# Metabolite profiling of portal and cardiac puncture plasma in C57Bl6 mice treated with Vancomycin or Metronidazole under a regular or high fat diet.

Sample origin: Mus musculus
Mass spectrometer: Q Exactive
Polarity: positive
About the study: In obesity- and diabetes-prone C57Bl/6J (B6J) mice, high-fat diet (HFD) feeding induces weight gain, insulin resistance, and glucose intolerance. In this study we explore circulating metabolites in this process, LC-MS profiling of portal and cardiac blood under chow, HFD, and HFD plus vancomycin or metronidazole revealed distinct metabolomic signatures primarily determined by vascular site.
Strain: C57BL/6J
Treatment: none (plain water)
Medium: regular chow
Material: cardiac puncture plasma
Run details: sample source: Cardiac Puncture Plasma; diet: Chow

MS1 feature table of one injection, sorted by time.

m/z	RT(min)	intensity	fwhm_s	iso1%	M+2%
117.067	8.21	3.6e5	4	-	-
695.186	8.21	1.7e5	2	-	-
132.101	8.22	9.6e5	5	-	-
183.073	8.22	4.4e5	3	-	-
199.047	8.22	2.0e5	2	-	-
135.101	8.23	2.7e5	54	-	-
126.054	8.23	2.7e5	4	-	-
147.071	8.23	7.5e5	1	-	-
203.138	8.23	5.0e5	3	-	-
506.204	8.23	2.2e5	2	-	-
231.132	8.23	2.0e5	2	-	-
114.066	8.23	1.9e5	6	-	-
247.165	8.24	1.1e6	10	15	-
240.100	8.24	1.8e6	4	19	-
138.052	8.24	7.4e5	2	-	-
160.033	8.25	4.5e5	3	-	-
534.313	8.25	2.1e6	3	29	-
550.288	8.25	8.0e5	4	28	9
518.816	8.25	4.3e5	7	47	-
702.361	8.25	1.8e5	2	47	-
146.117	8.26	4.8e5	3	7	-
222.015	8.26	3.6e5	5	-	-
217.128	8.26	3.3e5	3	20	-
382.117	8.26	5.8e5	3	17	-
180.571	8.26	2.5e5	2	-	-
347.147	8.26	1.8e5	6	-	-
465.283	8.26	1.6e5	4	36	-
172.058	8.27	1.2e6	3	18	-
398.090	8.27	7.0e5	3	21	10
276.178	8.27	2.3e5	4	-	-
220.018	8.27	1.1e6	5	12	-
449.128	8.27	5.1e5	3	-	-
169.031	8.27	4.7e5	3	-	-
143.153	8.27	3.9e5	30	-	-
210.057	8.27	1.7e5	3	-	-
139.020	8.28	6.0e5	3	9	-
174.148	8.28	2.1e5	4	-	-
413.320	8.28	1.7e5	4	-	-
90.976	8.28	2.4e5	9	-	-
191.101	8.30	2.0e5	4	-	-
243.182	8.32	9.1e5	4	17	-
148.113	8.32	2.2e5	5	-	-
105.103	8.33	1.5e6	3	-	-
207.205	8.33	7.3e5	2	15	-
199.155	8.33	3.2e5	5	-	-
106.111	8.34	1.0e6	4	-	-
245.179	8.34	3.5e5	3	-	-
496.300	8.34	1.8e5	4	-	-
116.106	8.36	2.4e5	3	-	-
365.114	8.36	4.8e5	4	-	-
132.076	8.37	2.5e6	1	-	-
175.107	8.37	2.6e5	4	-	-
357.294	8.37	4.7e5	3	27	-
263.231	8.37	1.8e5	3	-	-
173.077	8.38	2.8e5	4	-	-
102.127	8.39	2.6e6	1	-	-
182.114	8.39	5.1e5	4	-	-
161.129	8.40	1.7e6	3	9	-
540.327	8.40	1.3e6	6	28	-
385.289	8.40	3.9e5	6	-	-
132.069	8.40	7.5e5	3	-	-
111.020	8.40	3.4e5	4	-	-
101.059	8.40	1.7e5	3	-	-
123.080	8.41	2.7e5	12	-	-
276.142	8.41	2.6e5	3	-	-
132.070	8.41	1.1e6	2	-	-
540.829	8.41	7.0e5	6	54	-
173.200	8.41	3.5e5	32	-	-
172.030	8.41	3.1e5	8	-	-
139.987	8.42	7.0e5	13	-	-
375.713	8.42	5.5e5	4	-	-
76.075	8.42	1.7e5	2	-	-
126.054	8.42	2.6e5	14	-	-
143.958	8.43	7.6e5	11	-	-
131.533	8.43	3.8e5	9	-	-
612.797	8.43	2.8e5	1	-	-
376.214	8.43	2.5e5	2	-	-
275.026	8.43	2.2e5	3	-	-
176.040	8.44	5.6e5	4	-	-
297.142	8.44	2.8e5	6	-	-
301.100	8.44	2.2e5	3	-	-
152.021	8.44	2.2e5	8	-	-
286.123	8.44	1.7e5	4	-	-
90.054	8.44	2.3e6	4	-	-
114.066	8.44	6.1e5	6	-	-
234.000	8.44	4.8e5	3	-	-
202.074	8.44	3.4e5	4	-	-
307.108	8.44	3.4e5	3	-	-
141.983	8.44	3.1e5	11	-	-
438.176	8.44	2.9e5	3	-	-
118.085	8.44	2.7e5	5	-	-
163.122	8.44	2.4e5	3	-	-
137.051	8.44	2.3e5	4	-	-
100.075	8.44	2.2e5	17	-	-
112.017	8.44	2.1e5	2	-	-
547.264	8.45	9.0e5	4	-	-
678.330	8.45	6.7e5	3	27	-
525.282	8.45	4.0e5	3	-	-
264.141	8.45	2.6e5	5	-	-
255.982	8.45	1.9e5	2	-	-
